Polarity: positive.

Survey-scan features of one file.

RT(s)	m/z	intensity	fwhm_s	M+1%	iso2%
1038	488.405	8.7e1	9	-	-
1038	672.644	7.7e1	8	-	-
1038	702.690	5.4e1	6	-	-
1038	547.374	5.3e1	3	-	-
1038	470.456	4.8e1	6	-	-
1038	677.479	3.5e1	5	-	-
1038	732.727	3.3e1	4	-	-
1039	660.636	1.2e2	12	-	-
1039	577.538	1.1e2	4	-	-
1039	380.328	9.5e1	25	-	-
1039	704.693	8.1e1	5	-	-
1039	512.510	6.5e1	5	-	-
1039	551.524	1.2e2	7	-	-
1039	788.625	7.3e1	12	-	-
1039	623.628	6.6e1	5	-	-
1039	660.503	5.9e1	6	-	-
1039	368.306	5.7e1	7	-	-
1039	182.194	3.3e1	9	-	-
1040	494.452	1.1e2	3	-	-
1040	642.575	1.1e2	4	-	-
1040	501.410	1.0e2	15	-	-
1040	690.688	7.2e1	4	-	-
1040	736.561	5.9e1	4	-	-
1040	768.649	4.4e1	4	-	-
1040	716.706	4.2e1	5	-	-
1040	686.442	3.7e1	3	-	-
1040	774.606	3.3e1	5	-	-
1040	598.512	1.0e2	2	-	-
1040	747.553	9.9e1	6	-	-
1040	583.487	9.2e1	13	-	-
1040	371.276	7.0e1	5	-	-
1040	681.500	6.3e1	9	-	-
1040	707.494	4.5e1	6	-	-
1040	149.026	3.6e1	7	-	-
1041	487.388	1.1e2	5	-	-
1041	599.523	1.1e2	4	-	-
1041	731.511	1.0e2	4	-	-
1041	489.345	9.1e1	7	-	-
1041	710.552	6.0e1	6	-	-
1041	556.578	5.3e1	5	-	-
1041	706.526	4.3e1	3	-	-
1041	757.636	4.1e1	5	-	-
1041	413.269	3.8e1	4	-	-
1041	103.958	3.3e1	15	-	-
1041	616.579	1.2e2	8	-	-
1041	495.463	9.9e1	4	-	-
1041	504.438	9.7e1	7	-	-
1041	544.468	9.0e1	6	-	-
1041	338.342	8.9e1	8	-	-
1041	589.542	8.8e1	6	-	-
1041	685.445	8.4e1	6	-	-
1041	399.322	8.3e1	4	-	-
1041	453.411	7.6e1	6	-	-
1041	367.319	5.6e1	5	-	-
1041	403.301	5.2e1	28	-	-
1041	920.727	3.3e1	6	-	-
1042	628.539	1.2e2	3	-	-
1042	505.446	1.1e2	6	-	-
1042	568.575	1.1e2	3	-	-
1042	624.630	9.8e1	4	-	-
1042	597.507	8.9e1	5	-	-
1042	411.358	8.0e1	23	-	-
1042	635.626	7.0e1	3	-	-
1042	514.431	6.8e1	7	-	-
1042	511.391	6.0e1	5	-	-
1042	706.714	5.0e1	11	-	-
1042	392.308	5.0e1	8	-	-
1042	791.609	4.6e1	8	-	-
1042	802.631	3.7e1	7	-	-
1042	535.486	1.2e2	5	-	-
1042	703.571	1.0e2	6	-	-
1042	541.442	8.6e1	6	-	-
1042	408.358	8.6e1	15	-	-
1042	682.622	8.5e1	7	-	-
1042	540.453	8.2e1	7	-	-
1042	444.343	5.0e1	6	-	-
1042	406.331	4.5e1	9	-	-
1042	195.123	3.8e1	14	-	-
1043	633.588	1.1e2	7	-	-
1043	630.593	1.0e2	7	-	-
1043	476.414	7.7e1	12	-	-
1043	726.629	7.6e1	6	-	-
1043	533.372	7.5e1	23	-	-
1043	460.374	6.3e1	13	-	-
1043	498.503	6.1e1	4	-	-
1043	381.324	5.7e1	10	-	-
1043	953.685	5.5e1	4	-	-
1043	755.648	5.1e1	6	-	-
1043	760.598	4.6e1	6	-	-
1043	679.454	4.2e1	7	-	-
1043	558.489	1.1e2	12	-	-
1043	568.481	8.1e1	6	-	-
1043	625.517	6.6e1	4	-	-
1043	949.723	5.3e1	3	-	-
1043	355.285	4.3e1	4	-	-
1043	352.307	4.1e1	5	-	-
1043	962.774	4.0e1	4	-	-
1044	424.370	1.2e2	9	-	-
1044	537.504	1.2e2	9	-	-
1044	904.713	9.1e1	6	-	-
1044	654.577	8.7e1	4	-	-
1044	612.174	8.0e1	4	-	-
1044	721.590	7.9e1	3	-	-
1044	313.238	7.6e1	14	-	-
1044	420.346	6.7e1	4	-	-
1044	727.628	6.5e1	10	-	-
1044	704.702	6.2e1	20	-	-
1044	338.345	6.1e1	12	-	-
1044	716.694	4.8e1	4	-	-
1044	756.650	4.6e1	3	-	-
1044	413.278	4.5e1	6	-	-
1044	698.608	1.2e2	15	-	-
1044	493.444	1.1e2	13	-	-
1044	701.596	1.0e2	8	-	-
1044	495.457	9.9e1	7	-	-
1044	474.385	6.2e1	3	-	-
1044	569.584	5.5e1	6	-	-
1044	612.637	3.8e1	3	-	-
1045	560.512	1.2e2	9	-	-
1045	419.325	1.1e2	4	-	-
1045	627.540	1.0e2	7	-	-
1045	909.657	8.5e1	6	-	-
1045	652.664	8.1e1	3	-	-
1045	761.231	7.4e1	13	-	-
1045	675.566	7.2e1	5	-	-
1045	394.337	6.9e1	6	-	-
1045	435.368	6.5e1	15	-	-
1045	402.297	5.7e1	13	-	-
1045	720.732	4.1e1	8	-	-
1045	546.490	1.2e2	20	-	-
1045	475.400	1.0e2	11	-	-
1045	577.543	1.0e2	5	-	-
1045	904.696	9.9e1	7	-	-
1045	664.670	9.0e1	5	-	-
1045	909.670	8.7e1	5	-	-
1045	772.241	7.5e1	16	-	-
1045	875.675	3.1e1	4	-	-
1046	455.400	1.1e2	6	-	-
1046	865.641	1.0e2	6	-	-
1046	583.494	8.4e1	5	-	-
1046	638.551	6.7e1	6	-	-
1046	554.462	6.3e1	4	-	-
1046	704.538	5.5e1	5	-	-
1046	527.544	4.0e1	3	-	-
1046	456.441	3.8e1	4	-	-
1046	503.428	1.2e2	15	-	-
1046	587.515	1.2e2	6	-	-
1046	424.365	1.1e2	5	-	-
1046	537.516	1.0e2	6	-	-
1046	525.417	6.4e1	6	-	-
1046	436.386	6.1e1	12	-	-
1046	448.386	5.2e1	8	-	-
1046	434.367	5.0e1	8	-	-
1046	291.258	4.2e1	4	-	-
1047	505.440	1.2e2	8	-	-
1047	585.493	1.2e2	5	-	-
1047	574.524	1.1e2	9	-	-
1047	466.416	9.6e1	4	-	-
1047	499.409	9.6e1	5	-	-
1047	464.416	9.5e1	11	-	-
1047	525.509	9.4e1	9	-	-
1047	467.425	8.9e1	8	-	-
1047	526.525	8.1e1	4	-	-
1047	693.500	8.0e1	3	-	-
1047	417.312	7.5e1	5	-	-
1047	744.607	7.3e1	5	-	-
1047	368.301	4.4e1	6	-	-
1047	412.381	4.3e1	4	-	-
1047	559.481	1.1e2	4	-	-
1047	644.611	1.0e2	7	-	-
1047	540.550	8.8e1	9	-	-
1047	405.319	7.3e1	25	-	-
1047	397.343	7.1e1	7	-	-
1047	471.367	7.0e1	5	-	-
1047	727.640	5.8e1	4	-	-
1047	711.605	5.5e1	5	-	-
1047	758.601	5.3e1	9	-	-
1047	837.578	5.1e1	3	-	-
1047	354.286	5.1e1	8	-	-
1048	612.529	1.2e2	6	-	-
1048	821.605	1.1e2	7	-	-
1048	561.499	1.1e2	8	-	-
1048	463.403	1.1e2	4	-	-
1048	493.448	1.1e2	10	-	-
1048	532.470	1.1e2	3	-	-
1048	714.602	8.9e1	9	-	-
1048	489.416	8.6e1	5	-	-
1048	567.561	8.0e1	6	-	-
1048	610.195	5.6e1	6	-	-
1048	336.299	5.4e1	8	-	-
1048	775.252	4.4e1	4	-	-
1048	359.235	4.0e1	6	-	-
1048	716.703	3.8e1	5	-	-
1048	494.461	1.1e2	12	-	-
1048	530.447	1.1e2	24	-	-
1048	712.629	9.2e1	8	-	-
1048	613.535	9.0e1	6	-	-
1048	778.564	8.2e1	3	-	-
1048	762.225	3.9e1	6	-	-
1049	568.576	1.1e2	6	-	-
